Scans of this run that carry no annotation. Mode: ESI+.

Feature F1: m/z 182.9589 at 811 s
[116.9711, 100%]
[126.9683, 76%]
[97.9698, 59%]
[96.9373, 44%]
[127.9735, 22%]
[98.9616, 22%]
[113.9618, 20%]
[99.9348, 20%]
[130.9847, 19%]
[117.9442, 19%]
[117.9792, 16%]
[96.9713, 16%]
[118.9428, 10%]
[98.9011, 9%]

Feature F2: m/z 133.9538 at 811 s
[118.9659, 100%]
[126.9632, 65%]
[116.9700, 65%]
[117.9584, 65%]
[128.9652, 55%]
[115.9636, 51%]
[98.0059, 36%]
[124.9646, 25%]
[98.9618, 21%]
[130.9573, 21%]
[100.9575, 19%]
[125.9588, 17%]
[105.0138, 15%]
[119.9646, 14%]

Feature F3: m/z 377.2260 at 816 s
[149.0212, 100%]
[117.0884, 13%]
[150.0217, 11%]
[121.0400, 5%]
[246.9587, 5%]
[247.0937, 5%]
[181.9900, 5%]

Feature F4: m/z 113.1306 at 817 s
[98.9617, 100%]
[100.9555, 89%]
[101.9454, 83%]
[103.9427, 72%]
[104.9478, 58%]
[102.9605, 40%]
[109.0103, 26%]
[97.0105, 25%]
[104.0142, 24%]
[94.9515, 23%]
[108.9414, 20%]
[97.9477, 16%]
[99.9496, 14%]
[101.9679, 12%]

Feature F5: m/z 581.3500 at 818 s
[304.2614, 100%]
[117.0914, 52%]
[578.6926, 43%]
[282.2773, 43%]
[343.3493, 43%]
[199.1239, 39%]
[97.0995, 31%]
[425.2596, 30%]
[579.3469, 29%]
[311.2936, 28%]
[302.2404, 27%]
[318.2454, 27%]
[112.1204, 27%]
[227.0393, 26%]

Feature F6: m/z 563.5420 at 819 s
[282.2781, 100%]
[561.3923, 63%]
[247.2396, 25%]
[283.2831, 18%]
[265.2523, 14%]
[95.0852, 13%]
[149.1312, 11%]
[109.0977, 11%]
[135.1171, 11%]
[163.1473, 10%]
[248.2412, 9%]
[181.1545, 9%]
[151.1431, 9%]
[128.1019, 9%]

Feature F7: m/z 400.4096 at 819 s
[287.0848, 100%]
[382.4033, 32%]
[288.1081, 22%]
[139.0705, 20%]
[155.0053, 18%]
[283.2592, 18%]
[236.0816, 17%]
[312.3006, 17%]
[142.9746, 17%]
[288.0847, 16%]
[183.0317, 15%]
[311.3228, 15%]
[125.0937, 13%]
[163.1417, 13%]

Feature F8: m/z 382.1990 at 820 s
[172.0079, 100%]
[184.0292, 80%]
[168.0095, 75%]
[334.1861, 73%]
[354.2223, 69%]
[170.0110, 67%]
[353.2050, 55%]
[198.0309, 54%]
[160.0038, 50%]
[188.0226, 50%]
[152.9931, 47%]
[182.0278, 44%]
[183.9971, 43%]
[165.0137, 41%]

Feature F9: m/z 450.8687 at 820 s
[309.2369, 100%]
[449.2906, 68%]
[449.3585, 55%]
[308.7371, 43%]
[309.7373, 43%]
[339.2052, 23%]
[341.2097, 17%]
[282.2787, 10%]
[310.2458, 8%]
[308.2351, 8%]
[354.2121, 8%]
[340.2164, 7%]
[260.1747, 7%]
[198.1826, 7%]

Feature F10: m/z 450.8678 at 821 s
[309.2358, 100%]
[449.3583, 50%]
[449.2873, 49%]
[308.7361, 49%]
[309.7373, 33%]
[339.2099, 23%]
[341.2029, 11%]
[310.2527, 7%]
[282.2717, 7%]
[325.2433, 6%]
[308.2371, 6%]
[340.2049, 5%]
[353.2199, 5%]
[324.7502, 4%]

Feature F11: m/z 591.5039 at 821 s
[309.2365, 100%]
[308.7370, 51%]
[309.7393, 27%]
[339.2057, 20%]
[449.8722, 19%]
[449.3732, 10%]
[282.2794, 10%]
[310.2453, 8%]
[341.1999, 8%]
[450.3719, 6%]
[589.4448, 6%]
[450.8713, 5%]
[340.1998, 4%]

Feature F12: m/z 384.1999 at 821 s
[184.0249, 100%]
[184.0007, 80%]
[186.0229, 76%]
[152.9940, 52%]
[198.0348, 52%]
[176.0021, 49%]
[334.1885, 48%]
[174.0061, 46%]
[352.1956, 40%]
[168.0108, 35%]
[160.0032, 35%]
[170.0138, 31%]
[196.0392, 31%]
[188.0234, 30%]

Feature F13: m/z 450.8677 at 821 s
[309.2345, 100%]
[449.2859, 81%]
[449.3600, 55%]
[308.7355, 51%]
[309.7378, 42%]
[339.2012, 24%]
[341.2017, 12%]
[309.7708, 6%]
[98.0722, 6%]
[154.1184, 5%]
[340.2146, 5%]
[97.0983, 5%]
[184.1647, 5%]
[304.2841, 5%]

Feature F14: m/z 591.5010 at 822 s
[309.2368, 100%]
[308.7393, 39%]
[309.7390, 25%]
[449.8710, 16%]
[339.2057, 15%]
[282.2762, 13%]
[310.2379, 9%]
[449.3763, 9%]
[589.4325, 7%]
[450.8805, 7%]
[450.3706, 6%]
[341.2027, 6%]
[325.2503, 5%]
[340.2140, 5%]

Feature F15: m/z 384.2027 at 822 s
[184.0236, 100%]
[352.1980, 55%]
[188.0206, 44%]
[174.0049, 42%]
[183.9979, 40%]
[170.0086, 38%]
[185.9924, 38%]
[215.0885, 36%]
[354.2090, 32%]
[145.9865, 31%]
[172.0071, 30%]
[131.9765, 29%]
[141.9704, 28%]
[153.9937, 25%]

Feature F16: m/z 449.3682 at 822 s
[309.2363, 100%]
[309.7389, 48%]
[308.7350, 43%]
[339.2038, 30%]
[310.2384, 13%]
[341.2112, 6%]
[354.2186, 5%]
[340.2156, 5%]
[308.2294, 4%]
[325.2459, 4%]
[447.2824, 4%]

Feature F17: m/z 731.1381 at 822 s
[449.8726, 100%]
[309.2368, 71%]
[449.3757, 70%]
[450.8686, 50%]
[282.2767, 49%]
[450.3749, 43%]
[308.7374, 42%]
[309.7389, 28%]
[451.8687, 25%]
[451.3765, 20%]
[339.2051, 19%]
[340.2080, 12%]
[338.2002, 12%]
[304.2621, 12%]

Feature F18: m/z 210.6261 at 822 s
[116.9710, 100%]
[126.9664, 53%]
[139.9850, 44%]
[127.9806, 35%]
[153.9979, 26%]
[141.9806, 26%]
[128.9632, 25%]
[145.9885, 24%]
[169.9935, 22%]
[186.0323, 22%]
[102.0174, 21%]
[158.9967, 21%]
[198.0153, 21%]
[118.9643, 20%]

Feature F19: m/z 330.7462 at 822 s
[329.2333, 100%]
[309.2394, 81%]
[308.7374, 79%]
[95.0862, 64%]
[97.0983, 59%]
[119.0842, 52%]
[195.1164, 48%]
[170.0115, 46%]
[171.0242, 43%]
[308.2304, 43%]
[308.7773, 38%]
[111.1183, 37%]
[311.2741, 37%]
[177.1097, 37%]

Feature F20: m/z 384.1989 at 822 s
[184.0225, 100%]
[198.0467, 89%]
[170.0103, 85%]
[184.0008, 82%]
[186.0202, 67%]
[156.0046, 62%]
[198.0153, 48%]
[174.0062, 47%]
[188.0203, 40%]
[354.2147, 39%]
[352.1934, 34%]
[185.0303, 32%]
[334.1820, 32%]
[153.9975, 31%]

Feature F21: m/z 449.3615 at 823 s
[449.3577, 100%]
[309.2349, 81%]
[308.7367, 35%]
[339.2034, 27%]
[309.7388, 24%]
[125.0974, 7%]
[310.2376, 7%]
[308.2386, 7%]
[353.2097, 6%]
[133.0880, 6%]
[324.7767, 5%]
[447.3242, 5%]
[341.2029, 5%]
[282.2768, 4%]

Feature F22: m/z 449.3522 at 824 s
[339.2070, 100%]
[308.7328, 59%]
[309.7366, 33%]
[309.2624, 27%]
[144.0631, 27%]
[447.3358, 27%]
[309.2325, 26%]
[203.0470, 24%]
[298.1421, 22%]
[127.0351, 22%]
[354.2032, 21%]
[361.3189, 21%]
[274.7913, 21%]
[325.2609, 21%]

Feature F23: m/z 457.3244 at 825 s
[283.2678, 100%]
[311.2859, 90%]
[329.1098, 81%]
[315.1172, 80%]
[331.1954, 78%]
[291.2282, 77%]
[335.1898, 76%]
[171.9854, 75%]
[184.0015, 75%]
[288.9731, 75%]
[251.9217, 71%]
[235.0289, 70%]
[187.0286, 68%]
[219.1842, 68%]

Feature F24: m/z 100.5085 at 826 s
[98.9571, 100%]
[94.9392, 47%]
[97.9568, 34%]

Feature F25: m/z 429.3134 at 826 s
[429.3180, 100%]
[315.1151, 15%]
[301.1355, 11%]
[311.2915, 10%]
[189.0142, 9%]
[427.2446, 8%]
[167.1048, 8%]
[317.1298, 7%]
[427.2880, 6%]
[302.1405, 6%]
[185.1147, 5%]
[122.1024, 5%]
[171.0077, 4%]
[315.1577, 4%]

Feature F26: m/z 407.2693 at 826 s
[405.2633, 100%]
[149.0236, 45%]
[281.1682, 22%]
[338.2232, 16%]
[127.1132, 15%]
[149.1280, 14%]
[320.2185, 13%]
[339.2373, 10%]
[139.9891, 9%]
[349.1815, 8%]
[119.0886, 8%]
[141.9940, 8%]
[196.1103, 8%]
[109.1458, 7%]

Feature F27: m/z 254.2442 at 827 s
[95.0842, 100%]
[115.9655, 87%]
[116.9720, 67%]
[126.9658, 60%]
[128.9615, 56%]
[102.0923, 55%]
[97.0644, 45%]
[157.9703, 42%]
[116.1053, 41%]
[97.1004, 40%]
[118.9656, 37%]
[139.9877, 34%]
[135.9673, 34%]
[163.9891, 30%]

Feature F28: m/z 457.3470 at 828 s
[457.3491, 100%]
[97.1041, 4%]
[321.1684, 4%]
[369.2164, 3%]
[184.0313, 3%]
[313.2067, 3%]
[170.0039, 3%]
[315.1538, 3%]
[269.2252, 3%]
[121.0964, 3%]
[101.0640, 3%]
[199.0682, 3%]
[283.2650, 3%]
[455.1935, 3%]

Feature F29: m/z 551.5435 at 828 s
[270.2751, 100%]
[282.2748, 36%]
[271.2805, 21%]
[265.2544, 18%]
[283.2816, 11%]
[97.1016, 10%]
[549.3420, 7%]
[111.1197, 5%]
[109.1041, 5%]
[199.1290, 5%]
[111.0747, 5%]
[212.0197, 4%]
[531.2794, 4%]
[313.1954, 4%]

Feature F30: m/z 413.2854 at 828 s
[119.0876, 100%]
[353.2100, 58%]
[184.0258, 55%]
[371.1716, 39%]
[372.1797, 37%]
[186.0175, 29%]
[374.1908, 26%]
[158.0104, 26%]
[174.0006, 25%]
[366.4131, 23%]
[198.0442, 23%]
[350.8776, 22%]
[107.0905, 21%]
[198.0172, 20%]

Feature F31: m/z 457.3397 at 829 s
[457.3460, 100%]
[256.2600, 8%]
[211.0243, 4%]
[158.0063, 4%]
[251.9527, 3%]
[139.0709, 3%]
[295.1954, 3%]
[184.0218, 3%]
[255.0004, 3%]
[290.9662, 3%]
[317.1590, 3%]
[232.1063, 3%]
[273.0919, 3%]
[277.0112, 3%]

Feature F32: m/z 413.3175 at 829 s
[413.3215, 100%]
[119.0869, 14%]
[198.0440, 11%]
[184.0276, 9%]
[372.1763, 9%]
[373.1789, 8%]
[135.0828, 7%]
[188.0265, 7%]
[354.2245, 7%]
[396.4219, 7%]
[353.2146, 6%]
[103.0574, 6%]
[371.1841, 5%]
[116.0690, 5%]

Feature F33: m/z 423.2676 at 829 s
[127.1112, 100%]
[181.0115, 36%]
[301.1379, 31%]
[189.0155, 28%]
[149.0216, 26%]
[171.0039, 10%]
[184.0229, 8%]
[128.1123, 8%]
[182.0093, 7%]
[354.2077, 7%]
[353.2048, 6%]
[167.1044, 5%]
[315.1159, 5%]
[170.0084, 4%]

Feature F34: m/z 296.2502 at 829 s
[256.2640, 100%]
[135.1167, 21%]
[257.2459, 18%]
[279.2301, 16%]
[141.1253, 10%]
[109.1010, 10%]
[95.0826, 10%]
[127.1084, 9%]
[245.2200, 9%]
[251.2371, 9%]
[147.1163, 9%]
[149.1281, 7%]
[97.1001, 7%]
[233.2248, 7%]

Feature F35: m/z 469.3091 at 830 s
[469.3126, 100%]
[335.1888, 9%]
[467.3627, 8%]
[250.0860, 6%]
[301.1542, 5%]
[155.0008, 5%]
[127.1164, 5%]
[166.9999, 5%]
[184.0036, 5%]
[192.9774, 4%]
[159.9755, 4%]
[176.0181, 4%]
[252.2330, 4%]
[115.9479, 3%]

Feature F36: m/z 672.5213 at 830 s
[133.0860, 100%]
[117.0897, 37%]
[669.4167, 33%]
[177.1091, 33%]
[670.4643, 27%]
[427.2547, 26%]
[670.4182, 25%]
[134.0848, 20%]
[141.1637, 20%]
[111.1159, 18%]
[113.1323, 17%]
[127.1095, 15%]
[335.2386, 15%]
[161.1176, 14%]

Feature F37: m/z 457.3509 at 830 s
[457.3453, 100%]
[223.0955, 4%]
[223.0044, 4%]
[313.1997, 4%]
[283.0650, 3%]
[320.2414, 3%]
[139.9941, 3%]
[296.2285, 3%]
[220.0018, 3%]
[209.0794, 3%]
[277.1229, 3%]
[174.0217, 3%]
[283.2513, 3%]
[227.9903, 3%]

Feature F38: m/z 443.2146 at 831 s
[181.0829, 100%]
[441.2174, 92%]
[329.1011, 91%]
[301.1350, 52%]
[330.1082, 39%]
[189.0142, 35%]
[163.0747, 29%]
[190.0185, 26%]
[353.1267, 25%]
[127.1116, 20%]
[171.0146, 18%]
[125.0986, 16%]
[142.0831, 14%]
[184.0237, 14%]

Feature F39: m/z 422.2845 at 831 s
[127.1111, 100%]
[149.0217, 13%]
[128.1162, 11%]
[181.0123, 5%]

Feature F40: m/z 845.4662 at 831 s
[427.2447, 100%]
[428.2465, 32%]
[443.2170, 24%]
[301.1414, 16%]
[441.2247, 12%]
[444.2229, 7%]

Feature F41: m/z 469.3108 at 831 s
[469.3151, 100%]
[213.1182, 15%]
[467.3791, 10%]
[202.0495, 10%]
[127.1121, 9%]
[240.0814, 7%]
[97.9429, 7%]
[345.7751, 7%]
[301.1348, 6%]
[219.0260, 6%]
[226.0599, 6%]
[364.1645, 6%]
[347.1887, 6%]
[198.0250, 5%]

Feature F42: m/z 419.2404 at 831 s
[127.1117, 100%]
[149.0229, 74%]
[141.0905, 17%]
[150.0230, 6%]
[167.0298, 5%]

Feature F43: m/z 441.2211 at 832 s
[329.1021, 100%]
[181.0822, 95%]
[163.0731, 40%]
[301.1382, 29%]
[149.0175, 18%]
[330.1184, 17%]
[198.0339, 15%]
[183.0949, 14%]
[189.0142, 14%]
[181.0273, 13%]
[171.0062, 13%]
[398.2464, 13%]
[144.0270, 13%]
[330.0932, 12%]

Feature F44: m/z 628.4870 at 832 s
[133.0828, 100%]
[626.4101, 51%]
[625.3893, 36%]
[177.1093, 31%]
[117.0904, 28%]
[626.3716, 22%]
[285.2770, 21%]
[99.1183, 18%]
[220.1449, 18%]
[626.4933, 17%]
[141.1714, 16%]
[626.5725, 16%]
[113.1402, 15%]
[134.0857, 14%]

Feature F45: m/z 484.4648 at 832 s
[228.2309, 100%]
[283.2610, 71%]
[256.2635, 58%]
[255.2321, 48%]
[284.2676, 21%]
[229.2311, 14%]
[229.2558, 12%]
[246.2402, 9%]
[257.2614, 8%]
[127.1095, 8%]
[285.2569, 7%]
[277.2122, 6%]
[172.0014, 6%]
[246.2747, 5%]

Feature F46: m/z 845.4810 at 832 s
[427.2452, 100%]
[428.2470, 37%]
[441.2241, 19%]
[301.1393, 19%]
[443.2209, 13%]
[302.1375, 6%]
[444.2330, 6%]
[429.2567, 4%]

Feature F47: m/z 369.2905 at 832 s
[324.3318, 100%]
[325.3298, 43%]
[324.3759, 19%]
[339.2263, 18%]
[111.0480, 16%]
[200.0157, 16%]
[95.0904, 15%]
[181.0130, 13%]
[184.0233, 13%]
[197.0574, 12%]
[110.0735, 12%]
[340.2349, 12%]
[132.9912, 12%]
[228.2649, 12%]

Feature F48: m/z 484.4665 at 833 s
[228.2311, 100%]
[283.2630, 87%]
[484.4716, 55%]
[256.2622, 33%]
[255.2323, 26%]
[284.2642, 18%]
[229.2354, 10%]
[285.2709, 6%]
[246.2382, 6%]
[127.1071, 5%]
[227.1897, 4%]

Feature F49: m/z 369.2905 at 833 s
[369.2914, 100%]
[324.3239, 92%]
[339.2097, 30%]
[339.1902, 25%]
[324.3603, 22%]
[174.0060, 20%]
[325.3254, 20%]
[121.1036, 17%]
[99.0872, 15%]
[158.0928, 15%]
[333.1873, 14%]
[97.0982, 13%]
[168.9167, 13%]
[261.2203, 13%]

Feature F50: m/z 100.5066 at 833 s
[98.9623, 100%]
[96.9592, 49%]
[98.0060, 44%]
[94.9376, 43%]
[95.9496, 34%]

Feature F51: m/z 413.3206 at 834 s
[413.3246, 100%]
[396.4150, 15%]
[366.4067, 7%]
[371.1722, 6%]
[397.4125, 4%]
[378.4069, 4%]
[184.0243, 3%]
[119.0837, 3%]
[389.1898, 3%]
[237.1124, 3%]
[373.1971, 2%]
[352.3877, 2%]
[364.3819, 2%]
[99.0452, 2%]

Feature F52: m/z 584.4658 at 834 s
[304.2604, 100%]
[133.0850, 98%]
[582.3660, 64%]
[177.1148, 37%]
[305.2646, 33%]
[582.4336, 28%]
[134.0868, 19%]
[197.2251, 17%]
[117.0898, 17%]
[141.1605, 12%]
[368.1862, 11%]
[97.1019, 11%]
[221.1404, 11%]
[302.2407, 11%]

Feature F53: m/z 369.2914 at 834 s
[324.3236, 100%]
[324.3560, 29%]
[158.0973, 21%]
[325.3303, 18%]
[114.0909, 17%]
[325.3642, 17%]
[220.8809, 16%]
[110.1052, 15%]
[234.8973, 14%]
[258.0688, 14%]
[225.0529, 14%]
[339.2189, 13%]
[184.0250, 13%]
[292.8327, 13%]

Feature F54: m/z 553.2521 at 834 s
[553.2515, 100%]
[551.6235, 60%]
[550.6313, 41%]
[270.2805, 14%]
[551.3662, 12%]
[550.7106, 10%]
[419.1951, 6%]
[282.2791, 5%]
[311.2897, 5%]
[286.2860, 5%]
[99.0406, 5%]
[133.1064, 5%]
[542.8499, 4%]
[155.0021, 4%]

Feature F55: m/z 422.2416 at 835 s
[119.0853, 100%]
[127.1106, 11%]
[120.0906, 10%]
[128.1127, 5%]
[304.1649, 5%]
[149.0214, 5%]
[181.0153, 5%]
[354.2123, 4%]

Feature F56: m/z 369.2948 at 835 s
[324.3282, 100%]
[369.2974, 75%]
[325.3377, 19%]
[283.2609, 16%]
[339.2148, 15%]
[106.0826, 15%]
[101.1145, 11%]
[184.0238, 11%]
[187.1158, 10%]
[292.9847, 10%]
[282.8730, 10%]
[342.2310, 9%]
[230.8571, 9%]
[116.9687, 9%]

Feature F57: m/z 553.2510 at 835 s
[553.2590, 100%]
[550.6171, 67%]
[551.6253, 58%]
[270.2740, 13%]
[551.7159, 12%]
[419.1902, 12%]
[321.0284, 10%]
[422.4369, 10%]
[336.2061, 8%]
[336.0947, 7%]
[152.1519, 7%]
[169.2018, 7%]
[119.0831, 7%]
[213.1241, 7%]

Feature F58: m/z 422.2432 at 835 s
[119.0849, 100%]
[120.0898, 13%]
[127.1109, 9%]

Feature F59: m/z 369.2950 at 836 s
[369.2960, 100%]
[324.3174, 10%]
[325.3221, 4%]
[95.0835, 3%]
[171.0183, 3%]
[116.9736, 3%]
[97.0971, 3%]
[325.3471, 3%]
[339.1984, 3%]
[201.8606, 2%]
[312.6665, 2%]
[184.0007, 2%]
[141.9974, 2%]
[153.0266, 2%]

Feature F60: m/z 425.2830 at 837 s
[315.1185, 100%]
[189.0138, 42%]
[167.1026, 41%]
[301.1412, 36%]
[171.0060, 19%]
[119.0836, 17%]
[127.1110, 13%]
[316.1219, 12%]
[120.0889, 7%]
[184.0261, 7%]
[302.1491, 7%]
[158.0145, 6%]
[172.0076, 5%]
[188.0140, 5%]

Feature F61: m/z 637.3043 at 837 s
[581.2380, 100%]
[525.1835, 39%]
[634.4531, 34%]
[393.0854, 31%]
[582.2385, 28%]
[337.0236, 22%]
[526.1812, 20%]
[635.4586, 13%]
[394.0860, 12%]
[338.0410, 11%]
[583.2322, 11%]
[582.2979, 9%]
[283.2589, 9%]
[469.1223, 9%]

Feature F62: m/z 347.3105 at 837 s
[174.1269, 100%]
[175.1291, 24%]
[132.0822, 12%]
[159.1025, 4%]

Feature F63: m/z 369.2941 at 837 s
[369.2967, 100%]
[324.3270, 6%]
[339.2036, 3%]
[185.0293, 1%]
[95.0844, 1%]
[153.0046, 1%]
[160.9972, 1%]
[340.1992, 1%]
[172.0107, 1%]
[270.2778, 1%]
[125.9641, 1%]
[266.1272, 1%]
[157.0054, 1%]
[121.0636, 1%]

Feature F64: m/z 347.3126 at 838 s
[174.1264, 100%]
[175.1316, 15%]
[132.0805, 13%]

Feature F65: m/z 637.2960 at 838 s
[581.2408, 100%]
[393.0868, 40%]
[582.2476, 38%]
[525.1809, 32%]
[634.4641, 29%]
[637.2969, 18%]
[635.4614, 16%]
[526.1880, 16%]
[394.0840, 15%]
[337.0125, 13%]
[283.2545, 13%]
[337.0357, 12%]
[582.3178, 12%]
[635.4228, 11%]

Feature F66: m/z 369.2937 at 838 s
[369.2954, 100%]
[324.3253, 6%]
[325.3232, 2%]
[185.0310, 1%]
[326.3379, 1%]
[282.2990, 1%]
[189.0111, 1%]
[113.0571, 1%]
[144.0296, 1%]
[326.2563, 1%]
[339.2122, 1%]

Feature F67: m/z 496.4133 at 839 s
[133.0851, 100%]
[494.3128, 83%]
[494.3609, 41%]
[177.1117, 20%]
[189.0090, 14%]
[133.1102, 13%]
[494.4017, 12%]
[99.1215, 11%]
[316.9667, 10%]
[302.0959, 9%]
[493.3435, 9%]
[241.2544, 9%]
[301.1406, 9%]
[157.0196, 9%]

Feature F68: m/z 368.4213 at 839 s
[368.4240, 100%]
[324.3235, 5%]
[325.3275, 1%]
[184.0031, 1%]
[174.0084, 1%]
[171.0846, 1%]
[170.9679, 1%]
[202.0418, 1%]

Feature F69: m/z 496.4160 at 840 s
[133.0862, 100%]
[494.3223, 88%]
[177.1145, 69%]
[197.2243, 21%]
[283.1680, 20%]
[134.0857, 19%]
[494.5719, 19%]
[99.1130, 18%]
[318.7807, 15%]
[427.2824, 13%]
[167.0998, 13%]
[195.1258, 13%]
[315.1444, 11%]
[475.2681, 11%]

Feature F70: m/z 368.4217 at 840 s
[368.4237, 100%]
[324.3299, 4%]
[325.3232, 1%]
[147.1268, 1%]
[95.0870, 1%]
[261.8354, 1%]
[186.0571, 1%]
[169.0323, 1%]

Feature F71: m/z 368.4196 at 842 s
[368.4234, 100%]
[324.3303, 6%]
[325.3279, 1%]
[109.1014, 1%]
[183.0488, 1%]
[229.1704, 1%]
[95.0840, 1%]
[354.2007, 1%]
[268.2667, 1%]
[267.0006, 1%]
[267.8927, 1%]
[336.2238, 1%]
[352.1077, 1%]
[169.1451, 1%]

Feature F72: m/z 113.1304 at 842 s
[98.9617, 100%]
[100.9555, 85%]
[103.9489, 80%]
[97.9545, 29%]
[101.9497, 27%]
[106.0174, 22%]
[102.9551, 21%]
[107.0114, 21%]
[94.9391, 20%]
[98.0087, 19%]
[105.9422, 19%]
[105.0153, 17%]
[99.9688, 16%]
[97.0128, 16%]

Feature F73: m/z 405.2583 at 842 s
[149.0229, 100%]
[405.2585, 26%]
[127.1116, 12%]
[145.1198, 6%]
[150.0252, 5%]
[113.1326, 4%]
[109.1008, 4%]

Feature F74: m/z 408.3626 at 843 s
[406.2522, 100%]
[149.0276, 78%]
[99.1195, 47%]
[338.2736, 25%]
[268.1557, 20%]
[184.0228, 15%]
[250.8160, 15%]
[167.0188, 14%]
[246.1749, 14%]
[249.0405, 13%]
[113.1386, 13%]
[122.0355, 13%]
[117.0921, 12%]
[283.9048, 12%]

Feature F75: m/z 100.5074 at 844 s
[98.9614, 100%]
[98.0052, 30%]
[95.9513, 13%]
[96.9404, 13%]

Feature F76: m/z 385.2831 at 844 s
[116.0523, 100%]
[170.0070, 57%]
[174.0074, 51%]
[188.0186, 50%]
[171.9981, 44%]
[184.0318, 42%]
[121.0623, 42%]
[283.0901, 40%]
[155.9934, 39%]
[181.0580, 37%]
[219.1783, 33%]
[132.0144, 32%]
[240.0970, 31%]
[181.0783, 30%]

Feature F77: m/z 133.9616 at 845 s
[128.9610, 100%]
[126.9699, 96%]
[118.9665, 84%]
[116.9714, 82%]
[117.9583, 79%]
[115.9635, 71%]
[124.9645, 48%]
[98.9634, 38%]
[97.0077, 33%]
[119.9608, 33%]
[101.9455, 29%]
[120.9626, 29%]
[125.9650, 20%]
[130.9612, 18%]

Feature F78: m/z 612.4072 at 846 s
[318.2367, 100%]
[117.0904, 33%]
[284.2544, 26%]
[133.0878, 25%]
[319.2451, 24%]
[311.2950, 21%]
[609.7389, 17%]
[609.4131, 13%]
[423.2547, 13%]
[117.0587, 12%]
[217.1570, 12%]
[335.1519, 12%]
[256.2657, 11%]
[325.2854, 11%]

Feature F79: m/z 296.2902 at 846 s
[256.2616, 100%]
[109.1009, 42%]
[107.0904, 38%]
[95.0844, 30%]
[97.1001, 26%]
[121.0981, 24%]
[135.0798, 23%]
[153.1246, 22%]
[165.0175, 19%]
[257.2718, 18%]
[123.1183, 17%]
[111.0816, 17%]
[114.0892, 17%]
[110.1021, 17%]

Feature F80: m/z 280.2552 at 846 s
[95.0847, 100%]
[97.1011, 98%]
[107.0855, 57%]
[97.0640, 53%]
[109.1001, 46%]
[121.1013, 41%]
[100.0741, 41%]
[114.0906, 35%]
[111.0801, 31%]
[135.1186, 25%]
[240.2655, 18%]
[125.0956, 18%]
[111.1143, 14%]
[139.1125, 14%]

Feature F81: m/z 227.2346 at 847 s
[116.9715, 100%]
[126.9680, 71%]
[118.9697, 44%]
[117.9789, 41%]
[128.9616, 40%]
[128.9404, 32%]
[98.9602, 31%]
[102.0936, 27%]
[119.9725, 24%]
[99.9680, 19%]
[100.9547, 17%]
[101.9629, 15%]
[129.9709, 14%]
[97.9740, 12%]

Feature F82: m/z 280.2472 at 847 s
[97.1013, 100%]
[95.0850, 92%]
[100.0754, 85%]
[107.0852, 63%]
[97.0632, 57%]
[109.1012, 46%]
[121.1008, 41%]
[111.0805, 41%]
[114.0899, 31%]
[135.1167, 25%]
[134.0975, 22%]
[125.0942, 22%]
[240.2682, 20%]
[128.1054, 19%]

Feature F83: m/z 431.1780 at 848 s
[429.3163, 100%]
[311.2960, 10%]

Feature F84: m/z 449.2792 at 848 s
[447.3050, 100%]
[435.3641, 61%]
[133.0857, 56%]
[447.3553, 40%]
[304.2605, 25%]
[149.0282, 24%]
[447.2280, 24%]
[406.2134, 23%]
[221.1903, 21%]
[343.7979, 20%]
[309.7385, 19%]
[113.0641, 19%]
[198.0562, 18%]
[411.3032, 18%]

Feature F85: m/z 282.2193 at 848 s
[134.0961, 100%]
[95.0851, 43%]
[282.2207, 42%]
[97.1009, 42%]
[97.0638, 29%]
[107.0852, 28%]
[100.0759, 25%]
[114.0910, 19%]
[121.1007, 19%]
[109.1010, 17%]
[111.0805, 16%]
[135.1154, 15%]
[210.1268, 14%]
[211.1340, 12%]

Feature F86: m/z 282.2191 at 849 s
[134.0960, 100%]
[282.2201, 41%]
[95.0854, 41%]
[97.1014, 31%]
[100.0763, 25%]
[97.0654, 21%]
[109.1003, 19%]
[107.0865, 17%]
[114.0904, 16%]
[121.1009, 15%]
[111.0801, 15%]
[211.1353, 13%]
[135.0978, 12%]
[210.1286, 11%]

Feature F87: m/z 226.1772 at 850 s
[116.9702, 100%]
[126.9665, 72%]
[127.9762, 40%]
[117.9795, 36%]
[99.9679, 31%]
[98.9627, 20%]
[96.9390, 17%]
[97.9693, 16%]
[128.9620, 14%]
[129.9685, 12%]
[114.9462, 10%]
[95.0880, 10%]
[123.0472, 9%]
[156.9756, 9%]

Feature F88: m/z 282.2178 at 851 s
[97.1003, 100%]
[134.0956, 94%]
[95.0857, 88%]
[97.0643, 60%]
[100.0744, 50%]
[111.0804, 40%]
[107.0845, 38%]
[109.0999, 37%]
[121.1006, 35%]
[114.0915, 32%]
[282.2189, 31%]
[135.1152, 22%]
[240.2650, 21%]
[105.0692, 17%]

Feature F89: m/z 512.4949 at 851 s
[256.2617, 100%]
[283.2632, 95%]
[284.2676, 16%]
[257.2638, 15%]
[228.2292, 14%]
[274.2689, 12%]
[133.0853, 11%]
[282.2790, 7%]
[222.0292, 6%]
[229.2292, 6%]
[408.7730, 5%]
[379.8359, 5%]
[310.8196, 5%]
[271.1013, 5%]

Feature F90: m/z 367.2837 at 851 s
[324.3282, 100%]
[367.2861, 35%]
[324.3734, 23%]
[325.3259, 15%]
[96.0907, 12%]
[105.0701, 11%]
[281.0465, 11%]
[265.0150, 10%]
[121.1037, 10%]
[301.2903, 10%]
[108.0617, 9%]
[243.0964, 9%]
[228.9059, 9%]
[127.1159, 8%]

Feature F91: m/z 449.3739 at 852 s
[449.3674, 100%]
[447.3006, 51%]
[337.1536, 27%]
[170.1149, 20%]
[135.0816, 14%]
[447.3544, 13%]
[142.0570, 13%]
[127.0392, 12%]
[142.1219, 12%]
[336.1736, 12%]
[173.0724, 12%]
[257.0571, 11%]
[285.1508, 11%]
[318.2438, 11%]

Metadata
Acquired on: compact
Preparation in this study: Cultures grown on Cheese Curd Agar, extracted with acetonitrile, analysed by LC-MS/MS on a Bruker compact instrument.
Medium: Cheese Curd Agar
Method: LC-MS/MS, Bruker compact
Extract: acetonitrile
Run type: medium control
Project: 20200304 WT laeA P.solitum extracts
Keywords: fungi, laeA
Accession: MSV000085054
